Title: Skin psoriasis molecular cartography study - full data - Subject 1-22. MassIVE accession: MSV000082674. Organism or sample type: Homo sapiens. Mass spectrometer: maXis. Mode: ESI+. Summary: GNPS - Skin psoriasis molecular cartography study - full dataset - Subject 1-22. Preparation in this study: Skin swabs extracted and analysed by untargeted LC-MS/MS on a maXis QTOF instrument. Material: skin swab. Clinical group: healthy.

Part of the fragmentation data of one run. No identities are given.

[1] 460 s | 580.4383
# ++ 10-30%
172.1402 200.1753 307.1102 295.2605 112.0633 117.0948 177.0821 283.2628 563.4150 577.3939
# +++ 30-70%
199.1732 545.3414
# ++++ 70-100%
171.1353 580.4396

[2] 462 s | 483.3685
# + 0-10%
298.1922 175.1346 309.1609 315.0744 369.0063
# ++ 10-30%
227.1293 179.0434 465.4133 389.2122 163.1123 245.1285 107.0918
# +++ 30-70%
189.1118
# ++++ 70-100%
483.3726

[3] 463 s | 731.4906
# + 0-10%
200.1717 309.1903 559.2476 199.1679 247.0559 319.1140 390.3309 225.0723 368.2099 307.0982 388.1994 283.1855 369.2439
# ++++ 70-100%
731.4885

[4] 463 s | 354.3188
# + 0-10%
314.2996 99.0791 296.2874 107.0501 190.1733 261.2228
# ++ 10-30%
313.2899 332.3077 349.3111 333.2922 149.0984 77.0084
# ++++ 70-100%
331.3043 354.3140

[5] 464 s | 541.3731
# + 0-10%
101.0625 209.1574 333.2397 485.3716 508.2695 222.9781 510.4189 377.2112 467.5284 483.1680 509.3981 419.2248 539.3707
# ++++ 70-100%
541.3705

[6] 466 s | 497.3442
# + 0-10%
495.3646 95.0840 212.0492 125.0645 417.3770 439.3335 265.1864 353.2711 255.2096 177.0895 205.0789 129.0510 337.1162
# ++++ 70-100%
497.3448

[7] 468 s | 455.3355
# + 0-10%
255.1622 229.2026 453.3278 392.2078 247.1728 171.1173 277.1064 453.2400 269.1408 235.1310 205.1579 204.1817
# ++ 10-30%
237.1513
# ++++ 70-100%
455.3348

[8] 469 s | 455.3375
# + 0-10%
251.2264 453.2575 399.3105 395.2403 435.3419 365.2628 335.2863 342.1554 436.3663 453.3251
# ++ 10-30%
96.0970 325.2253 305.2152
# ++++ 70-100%
455.3327

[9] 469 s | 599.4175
# + 0-10%
213.1651 119.0836 95.0867 271.2313 192.0671 341.2845 201.1256 597.3382 195.1134 283.1813 433.2806 597.3855 264.1331
# ++++ 70-100%
599.4132

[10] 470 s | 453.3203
# + 0-10%
451.3489 451.3981 97.1021 316.1436 125.0965 388.2055 185.0933 149.0243 352.2946 205.0855 249.1437 413.2815 237.1077
# ++++ 70-100%
453.3163

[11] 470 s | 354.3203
# + 0-10%
77.0059 313.2893 131.0884 100.0596 230.1973 349.2955 95.0192 99.0639 113.0799 251.2839
# ++ 10-30%
332.3017 333.3155
# ++++ 70-100%
331.3032 354.3175

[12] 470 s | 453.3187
# + 0-10%
451.3351 209.1059 451.2481 209.0780 212.1376 241.1082 281.1304 135.1151 339.2383 354.1132 450.3541 379.2631 264.8464
# ++++ 70-100%
453.3179

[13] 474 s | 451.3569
# ++ 10-30%
201.1615 241.1965 149.1321 205.1929 261.1830 177.1003 188.1501 255.2145 217.2006
# +++ 30-70%
203.1781 177.1651 191.1815 189.1615
# ++++ 70-100%
451.3624

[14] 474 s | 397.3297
# + 0-10%
304.3055 209.0752 381.3477 149.0929 281.0992 395.1953
# ++++ 70-100%
397.3241

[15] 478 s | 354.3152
# + 0-10%
117.0734 350.3126 147.0835 95.0170 99.0625 308.0559 85.0493 293.2567 135.0833
# ++ 10-30%
332.3041 349.3091
# +++ 30-70%
313.2916
# ++++ 70-100%
331.3011 354.3189

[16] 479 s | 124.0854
# + 0-10%
123.0857
# ++ 10-30%
124.0356
# ++++ 70-100%
124.0866

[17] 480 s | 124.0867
# + 0-10%
123.0925
# ++ 10-30%
124.0353
# ++++ 70-100%
124.0861

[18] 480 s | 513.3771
# + 0-10%
117.0920 171.1219 383.3393 174.1538 347.2743 451.0054 240.0768 348.2765 168.0788 82.0335
# ++ 10-30%
81.0306 249.1967
# +++ 30-70%
173.1537
# ++++ 70-100%
513.3752

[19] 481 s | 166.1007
# + 0-10%
107.0831 148.0841 107.0547 123.0853 140.9494
# ++ 10-30%
124.0865
# ++++ 70-100%
166.0971

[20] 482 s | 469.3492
# + 0-10%
105.0707 229.0713 433.0756 451.3394 427.1994 435.3692 211.1066 135.1104 257.2573 381.1836 387.1832 421.2546 217.1464
# ++++ 70-100%
469.3509

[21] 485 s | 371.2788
# +++ 30-70%
175.1532 329.2177 369.1803 265.2101 283.1864 193.1280 311.1436 261.2502 369.2021 127.1065 325.3315
# ++++ 70-100%
369.3015

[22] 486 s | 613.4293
# + 0-10%
423.3198 152.0107 215.1515 228.2099 227.1371 283.2630 341.3212 413.2549 317.1712 153.0864 257.1936 297.2155 462.4124
# ++++ 70-100%
613.4270

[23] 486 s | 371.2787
# + 0-10%
369.2487 324.3163 209.0794 267.2771 209.1483 369.4282
# ++ 10-30%
109.0966 163.0746 128.0802 197.1654 173.0967 315.1865 369.1926
# ++++ 70-100%
371.2793

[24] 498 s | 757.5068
# + 0-10%
613.3868 171.1359 754.5746 614.3943 175.1324 181.0820 651.3855 213.1107 230.1346 435.7846 625.5077 386.2703 117.0888
# ++++ 70-100%
757.5077

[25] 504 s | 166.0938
# + 0-10%
107.0590 137.0719
# ++ 10-30%
124.0862
# ++++ 70-100%
166.0976

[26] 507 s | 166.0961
# + 0-10%
107.0494 125.0657
# +++ 30-70%
124.0872
# ++++ 70-100%
166.0969

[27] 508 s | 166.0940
# + 0-10%
149.0884 125.0945 148.0828
# +++ 30-70%
124.0854
# ++++ 70-100%
166.0969

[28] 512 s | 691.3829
# ++ 10-30%
689.4576 409.2239 189.1113 411.3614 511.3852 145.0509 233.1833 498.3899 549.5074 309.1270 689.5394 211.1043
# ++++ 70-100%
497.3785 691.3839

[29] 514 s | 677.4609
# + 0-10%
511.3613 353.2560 225.0402 173.0785 199.1520 247.1556 515.2247 157.0836 510.7939 407.2521 475.3920
# ++ 10-30%
675.4686 175.1387
# ++++ 70-100%
677.4600

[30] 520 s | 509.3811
# + 0-10%
159.1210 211.1230 507.3353 262.2627 339.2546 233.1089 309.1962 132.1002 393.1661 123.0425 353.1729 505.9541 507.4169
# ++++ 70-100%
509.3780
